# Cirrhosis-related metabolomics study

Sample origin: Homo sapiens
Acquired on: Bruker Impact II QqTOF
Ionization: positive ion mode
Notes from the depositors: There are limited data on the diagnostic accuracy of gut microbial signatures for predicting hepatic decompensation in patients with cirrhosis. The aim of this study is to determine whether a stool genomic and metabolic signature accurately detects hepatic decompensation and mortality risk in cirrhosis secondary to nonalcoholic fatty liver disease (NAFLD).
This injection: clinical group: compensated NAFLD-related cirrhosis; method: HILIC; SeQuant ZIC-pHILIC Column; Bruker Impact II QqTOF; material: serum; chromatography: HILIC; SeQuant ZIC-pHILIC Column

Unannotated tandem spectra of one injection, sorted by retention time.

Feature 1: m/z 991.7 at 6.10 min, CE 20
mass/charge Int.
991.7 100
989.7 9
525.4 3
524.4 10
523.4 3
522.4 3
497.4 4
496.3 13

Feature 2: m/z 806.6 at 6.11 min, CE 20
mass/charge Int.
806.6 70
184.1 100

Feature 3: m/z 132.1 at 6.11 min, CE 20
mass/charge Int.
90.1 35
86.1 16
73.1 100
72.0 19

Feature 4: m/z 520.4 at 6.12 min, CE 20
mass/charge Int.
520.3 77
502.3 4
185.1 5
184.1 100
105.1 3
104.1 75
86.1 3

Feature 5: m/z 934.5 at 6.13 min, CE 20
mass/charge Int.
818.5 18
525.4 22
524.4 63
523.4 17
522.4 77
521.4 41
520.3 100
497.4 44
496.3 93

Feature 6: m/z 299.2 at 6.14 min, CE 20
mass/charge Int.
299.1 100
271.2 12
255.1 33

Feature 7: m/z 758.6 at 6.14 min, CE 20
mass/charge Int.
758.6 100
756.6 4
185.1 6
184.1 79

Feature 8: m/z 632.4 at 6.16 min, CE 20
mass/charge Int.
615.4 50
597.4 53
561.4 46
520.3 53
403.3 63
385.3 100

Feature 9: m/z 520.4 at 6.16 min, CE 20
mass/charge Int.
520.3 80
502.3 4
185.1 5
184.1 100
105.1 3
104.1 78
86.1 4

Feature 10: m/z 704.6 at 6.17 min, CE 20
mass/charge Int.
704.6 18
702.6 6
701.6 3
185.1 7
184.1 100

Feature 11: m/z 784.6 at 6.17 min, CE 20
mass/charge Int.
784.6 73
782.6 61
185.1 6
184.1 100

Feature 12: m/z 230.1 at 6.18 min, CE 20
mass/charge Int.
95.1 100
